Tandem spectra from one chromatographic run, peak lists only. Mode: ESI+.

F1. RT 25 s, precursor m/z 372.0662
104.994  64; 132.991  34; 149.013  20; 160.988  18; 161.983  16; 173.084  16; 175.082  18; 190.048  25; 191.041  17; 194.109  17;
195.988  26; 196.034  999; 197.035  34; 198.042  15; 221.002  115; 222.007  16; 223.108  37; 238.047  15; 311.986  15; 372.069  124

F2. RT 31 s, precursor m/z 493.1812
103.053  113; 107.050  54; 110.059  91; 120.079  999; 121.084  120; 149.058  62; 152.071  256; 166.085  616; 196.035  208; 210.049  169;
226.038  57; 228.008  145; 233.018  134; 239.081  49; 289.987  49; 315.036  180; 316.024  82; 328.036  49; 328.093  54

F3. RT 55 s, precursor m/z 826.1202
146.058  57; 147.065  12; 188.071  538; 189.074  62; 203.049  18; 205.065  14; 205.098  97; 206.102  30; 227.081  24; 477.981  14;
540.005  29; 621.891  26; 622.029  999; 622.981  24; 623.034  118; 624.038  32; 644.012  27; 716.995  13

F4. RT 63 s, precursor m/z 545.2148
137.091  86; 138.102  55; 154.122  521; 155.107  108; 155.123  91; 172.132  999; 173.130  85; 194.023  59; 279.008  63

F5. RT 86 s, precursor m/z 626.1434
126.053  25; 144.064  42; 160.975  27; 186.077  30; 247.034  109; 270.976  29; 288.933  25; 291.930  35; 311.948  27; 313.943  23;
331.952  48; 336.948  23; 393.968  26; 394.970  46; 413.957  27; 414.983  31; 415.960  27; 417.985  40; 423.064  41; 455.997  24;
457.001  33; 467.868  23; 475.997  53; 476.995  59; 477.985  31; 478.986  63; 497.068  24; 540.000  85; 541.012  135; 542.017  84;
559.010  36; 622.030  169; 622.915  32; 622.958  86; 623.031  999; 624.032  367

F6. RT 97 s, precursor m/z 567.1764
116.001  32; 142.015  26; 152.029  24; 185.022  32; 192.030  52; 206.049  89; 210.044  31; 236.059  52; 259.076  488; 260.064  84;
276.991  29; 277.039  55; 277.085  999; 278.085  152; 281.074  24; 287.111  23; 293.076  37; 295.096  31; 303.073  149; 312.072  32;
318.106  32; 344.123  80; 345.114  32; 395.129  29; 395.156  46; 435.117  24; 462.182  27; 479.191  28; 523.179  23; 567.178  27

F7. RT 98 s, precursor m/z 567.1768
102.057  27; 124.004  38; 160.030  47; 171.037  27; 178.036  77; 188.036  37; 192.023  57; 206.044  93; 210.040  39; 213.031  28;
221.053  32; 227.071  54; 259.018  51; 259.075  637; 260.053  45; 260.077  106; 261.063  38; 277.024  69; 277.085  999; 278.060  66;
278.088  167; 279.094  41; 287.097  46; 293.080  42; 296.103  28; 303.072  163; 309.083  37; 327.091  42; 339.090  35; 344.125  134;
345.103  55; 346.117  33; 461.176  45; 479.197  41; 523.184  59; 567.169  57

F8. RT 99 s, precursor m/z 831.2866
227.069  48; 259.031  66; 259.074  397; 260.057  34; 277.024  61; 277.085  961; 278.086  195; 287.103  40; 300.103  86; 303.064  61;
321.071  42; 322.086  31; 339.081  62; 340.083  41; 344.129  395; 345.118  38; 362.136  51; 377.121  57; 395.125  177; 403.136  35;
405.138  46; 432.144  32; 435.123  50; 461.190  44; 462.171  58; 463.182  90; 479.139  33; 479.195  452; 480.192  108; 505.183  56;
523.186  277; 567.088  74; 567.174  999; 568.176  281; 569.171  66

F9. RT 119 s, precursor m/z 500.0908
108.045  118; 109.053  53; 130.995  38; 162.990  44; 181.017  40; 199.030  89; 217.025  389; 244.984  38; 281.004  43; 324.061  999;
325.060  179; 326.058  50

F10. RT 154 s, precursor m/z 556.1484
127.031  49; 141.016  64; 157.059  62; 171.071  26; 179.066  32; 194.078  34; 222.071  42; 223.064  19; 223.984  19; 224.008  19;
224.063  999; 225.065  122; 232.055  44; 233.046  34; 237.005  19; 250.063  28; 267.098  22; 291.098  20; 293.074  262; 294.075  36;
311.080  96; 312.105  21; 362.107  256; 363.110  61; 364.112  25; 380.121  287; 381.123  33; 382.104  20

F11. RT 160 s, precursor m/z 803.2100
141.020  32; 159.027  24; 181.085  37; 186.070  16; 208.066  800; 209.066  81; 225.105  22; 226.077  999; 227.081  64; 402.110  710;
403.110  162; 404.123  40; 479.991  15; 622.031  22

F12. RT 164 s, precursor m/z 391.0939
121.033  53; 147.079  55; 149.021  80; 154.120  85; 200.035  514; 201.043  52; 214.140  88; 214.982  51; 215.061  999; 216.073  126;
217.022  155; 281.077  52; 300.114  50; 389.248  49

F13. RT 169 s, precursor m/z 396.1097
101.020  55; 103.041  52; 127.035  454; 155.027  99; 169.040  64; 173.058  51; 182.976  51; 197.047  54; 218.026  67; 221.044  57;
224.062  999; 225.064  137; 261.059  56; 281.076  55; 291.054  50; 390.151  56; 393.208  196; 394.209  187; 396.108  135

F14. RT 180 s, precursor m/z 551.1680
150.036  60; 178.031  999; 179.034  116; 180.027  39; 183.093  14; 209.073  119; 210.076  15; 250.105  80; 251.109  11; 300.066  25;
344.092  29; 345.099  11; 357.128  13; 375.135  209; 376.139  46; 377.133  13; 551.167  84

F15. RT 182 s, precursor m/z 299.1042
102.092  73; 119.002  15; 133.044  999; 134.030  18; 134.049  126; 135.056  24; 149.043  21; 155.042  15; 161.039  588; 162.043  63;
165.008  16; 176.046  20; 183.994  16; 230.078  44; 233.068  15; 234.053  15; 234.079  17

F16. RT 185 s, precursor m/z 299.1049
84.027  26; 124.036  25; 129.075  33; 133.043  999; 133.074  24; 134.047  50; 155.125  24; 161.039  393; 162.043  149; 166.121  65;
176.049  26; 202.106  42; 203.063  29; 206.155  31; 230.067  56; 240.960  29; 262.143  72

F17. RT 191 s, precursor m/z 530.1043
86.038  13; 108.043  40; 110.059  114; 126.055  60; 129.097  16; 136.054  17; 138.054  421; 139.056  41; 156.067  38; 170.026  256;
171.032  22; 185.052  167; 189.088  12; 191.062  17; 211.118  14; 217.081  36; 224.062  13; 225.097  16; 231.047  14; 249.063  21;
253.083  13; 320.086  27; 321.089  80; 322.091  28; 324.131  13; 354.008  27; 354.070  999; 355.073  199; 356.071  79; 357.142  16;
526.286  18; 527.231  19; 527.296  321; 528.241  12; 528.300  87; 530.106  40

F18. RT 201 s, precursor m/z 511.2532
107.026  35; 133.056  34; 150.022  62; 152.006  65; 157.021  36; 162.055  40; 176.084  42; 178.040  83; 180.020  36; 207.062  96;
208.057  50; 209.057  54; 214.045  34; 221.051  155; 222.051  94; 223.059  46; 224.113  34; 238.090  34; 249.081  377; 250.080  68;
251.078  82; 253.023  42; 275.121  54; 318.114  40; 320.115  41; 446.136  34; 447.150  140; 493.245  100; 511.253  999

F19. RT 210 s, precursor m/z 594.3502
95.013  23; 101.041  83; 102.040  24; 103.020  91; 110.055  28; 121.031  75; 133.087  23; 136.076  24; 145.068  353; 147.047  999;
148.047  92; 149.048  36; 165.056  65; 169.102  24; 189.093  265; 191.075  259; 192.075  82; 235.100  92; 279.126  29; 302.189  22;
334.081  26; 541.298  25

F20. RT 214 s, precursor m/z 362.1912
150.037  537; 178.039  537; 182.121  627; 185.067  473; 196.079  701; 207.053  999; 208.089  452; 211.125  478; 219.096  430; 224.066  526;
233.064  771; 247.933  414; 251.095  744; 252.085  526; 261.090  500; 277.088  664; 300.077  409

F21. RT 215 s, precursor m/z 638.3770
77.001  35; 82.066  22; 87.055  22; 103.019  66; 113.061  38; 121.030  91; 122.028  24; 136.075  29; 145.067  245; 146.065  23;
147.047  999; 148.046  45; 163.043  35; 189.061  21; 189.091  148; 190.095  31; 191.074  312; 192.076  33; 198.085  31; 235.101  89;
236.100  24; 279.126  42; 324.998  21; 325.076  20; 381.123  22; 385.118  21; 388.058  22; 585.328  40; 602.024  45

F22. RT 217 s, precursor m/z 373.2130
123.023  380; 131.071  610; 133.083  960; 152.070  476; 177.113  999; 178.118  826; 197.081  610; 247.881  389; 261.129  500; 262.106  394

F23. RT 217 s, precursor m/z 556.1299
85.029  11; 113.025  21; 127.036  37; 140.016  18; 141.052  17; 155.028  119; 156.033  28; 157.043  952; 158.046  92; 159.037  28;
165.058  11; 166.018  12; 183.110  11; 196.028  64; 197.055  14; 199.054  16; 208.067  50; 209.070  16; 224.063  400; 225.066  50;
278.032  34; 279.092  11; 293.055  762; 294.060  155; 295.049  46; 311.065  999; 312.070  103; 313.077  39; 333.077  31; 362.088  384;
363.089  111; 364.094  30; 380.099  361; 381.099  100; 382.088  18; 553.276  12

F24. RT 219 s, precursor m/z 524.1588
125.070  151; 126.072  23; 127.034  15; 127.067  43; 224.062  212; 225.066  21; 261.087  14; 263.081  12; 279.093  999; 280.096  163;
281.089  242; 282.092  28; 301.100  22; 348.124  19; 350.120  42; 524.156  12

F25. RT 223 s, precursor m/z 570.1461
156.035  18; 169.043  12; 170.049  15; 171.058  489; 172.061  49; 173.054  20; 224.063  108; 225.066  13; 307.071  83; 308.072  14;
325.081  999; 326.084  177; 327.080  53; 376.103  66; 377.106  16; 394.114  100; 395.116  23

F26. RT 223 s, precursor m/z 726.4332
103.018  84; 141.065  33; 145.067  272; 147.046  999; 148.049  136; 149.024  58; 165.052  37; 166.057  33; 189.092  195; 190.088  35;
191.075  460; 192.075  78; 193.075  42; 201.105  32; 215.039  38; 215.143  36; 233.117  32; 235.100  155; 236.100  109; 279.121  59;
343.027  91; 432.047  42; 673.374  35; 726.430  38

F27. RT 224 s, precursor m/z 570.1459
156.036  24; 169.042  14; 170.051  18; 171.058  518; 172.061  47; 173.055  16; 224.063  134; 225.066  12; 307.069  81; 308.070  16;
325.081  999; 326.084  170; 327.081  47; 376.103  67; 377.107  18; 394.112  78; 395.116  23

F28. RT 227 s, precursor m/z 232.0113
83.048  18; 105.047  34; 106.038  32; 120.033  20; 121.039  63; 122.022  28; 122.045  30; 133.039  238; 134.047  999; 135.050  78;
136.012  38; 145.033  21; 149.034  660; 150.043  460; 151.024  24; 151.043  24; 153.014  23; 163.001  21; 164.003  85; 165.014  45;
166.018  22; 181.007  56; 182.015  70; 183.012  29; 184.045  206; 185.050  37; 199.031  389; 199.999  25; 200.040  531; 201.041  67;
215.006  21; 225.044  18; 232.011  203

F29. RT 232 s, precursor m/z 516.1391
159.042  27; 177.053  29; 195.064  53; 207.064  999; 208.069  135; 209.068  20; 223.059  16; 229.047  64; 235.045  15; 251.079  123;
261.111  13; 269.033  15; 269.091  14; 275.127  155; 276.128  21; 285.114  36; 287.043  19; 303.122  113; 304.127  16; 320.113  49;
321.133  99; 322.133  15; 338.122  36; 343.115  570; 344.118  30; 351.112  16; 359.079  56; 360.084  15; 369.119  26; 377.091  141;
378.097  28; 395.102  41

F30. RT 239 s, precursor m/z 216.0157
137.016  322; 138.019  28; 165.011  414; 166.018  999; 167.020  67; 168.018  76; 216.017  178

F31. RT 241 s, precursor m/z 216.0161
91.046  51; 93.071  43; 127.033  38; 137.016  379; 138.026  53; 155.066  39; 165.013  527; 166.019  999; 167.018  124; 167.047  56;
216.018  124

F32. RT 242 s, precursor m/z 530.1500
127.032  46; 129.046  79; 131.032  27; 147.081  101; 165.039  29; 165.057  43; 208.062  91; 209.001  40; 209.046  999; 210.048  106;
211.045  30; 219.071  36; 229.054  46; 229.090  30; 235.043  28; 239.079  31; 249.061  263; 250.072  766; 251.077  232; 267.072  530;
268.081  96; 285.043  27; 285.085  139; 297.014  36; 297.078  184; 298.081  34; 336.106  541; 337.109  143; 353.241  57; 354.039  35;
354.115  372; 355.117  71; 355.212  36; 512.142  48; 530.154  42

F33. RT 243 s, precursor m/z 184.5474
79.046  63; 106.067  61; 109.054  99; 110.036  59; 110.059  96; 134.046  116; 136.044  69; 137.017  603; 138.028  92; 138.053  516;
152.066  56; 154.048  279; 165.010  477; 166.019  999; 167.018  104; 168.017  53

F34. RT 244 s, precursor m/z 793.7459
169.134  134; 181.098  51; 183.149  340; 184.148  48; 185.054  144; 185.090  137; 203.063  85; 208.106  70; 211.142  267; 213.086  999;
214.093  142; 228.170  91; 230.111  119; 231.061  89; 238.114  49; 242.151  57; 257.074  44; 284.123  492; 285.127  78; 298.176  107;
302.131  70; 308.157  69; 328.112  115; 339.203  376; 340.204  58; 381.181  58; 410.236  45; 425.129  112; 443.142  258; 502.286  79;
514.181  226; 611.217  53; 755.411  73; 763.927  138; 764.432  105; 764.934  57

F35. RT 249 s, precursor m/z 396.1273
85.030  56; 92.051  115; 94.069  44; 122.057  87; 127.034  90; 136.037  53; 137.047  55; 138.017  47; 138.054  267; 140.071  164;
141.015  59; 145.099  55; 152.069  466; 155.030  129; 159.053  83; 168.065  305; 173.070  81; 183.061  45; 185.052  392; 196.062  44;
198.061  60; 206.067  52; 216.034  61; 224.061  999; 225.066  151; 226.089  44; 252.058  44; 270.073  55; 274.084  95; 303.090  90;
304.083  59; 321.087  66; 324.100  55; 336.117  163; 343.110  43

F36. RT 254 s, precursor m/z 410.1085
119.083  29; 127.034  119; 127.114  31; 135.124  31; 154.049  63; 155.024  50; 187.048  58; 194.078  31; 197.052  28; 217.024  46;
224.061  999; 225.067  243; 263.098  29; 313.215  35; 337.211  52; 339.215  37; 394.058  30

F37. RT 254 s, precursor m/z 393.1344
124.987  36; 127.033  40; 133.096  33; 141.013  676; 149.024  56; 151.033  90; 153.050  101; 157.046  96; 158.046  57; 165.051  45;
183.065  83; 193.049  47; 193.080  145; 196.031  34; 208.053  35; 211.025  70; 211.056  999; 212.043  39; 212.059  78; 217.060  42;
219.058  37; 221.076  351; 222.049  34; 222.080  107; 224.063  35; 235.095  33; 236.051  38; 265.066  65; 277.106  32; 280.070  34;
292.077  141; 293.079  44; 316.091  48; 341.097  118; 361.106  122; 393.131  56

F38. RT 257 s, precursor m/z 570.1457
155.031  12; 171.058  163; 172.059  10; 224.063  999; 225.065  113; 307.070  29; 325.079  56; 376.108  11; 394.112  12

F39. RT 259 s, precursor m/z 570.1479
123.043  23; 171.058  192; 172.062  22; 186.972  25; 224.062  999; 225.067  104; 245.076  22; 248.110  21; 307.070  42; 325.086  48;
326.086  26; 378.102  29; 394.114  36; 410.154  37; 499.188  22

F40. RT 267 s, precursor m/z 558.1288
114.009  49; 127.035  25; 127.065  246; 128.074  87; 177.109  26; 225.090  31; 241.145  25; 256.035  999; 257.039  140; 258.027  34;
263.047  30; 263.081  198; 264.073  42; 375.374  26; 432.058  37

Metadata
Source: Homo sapiens
Mass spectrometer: maXis
Study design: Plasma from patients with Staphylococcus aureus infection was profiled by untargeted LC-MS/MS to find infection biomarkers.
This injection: material: plasma
Title: S aureus infection biomarkers
Accession: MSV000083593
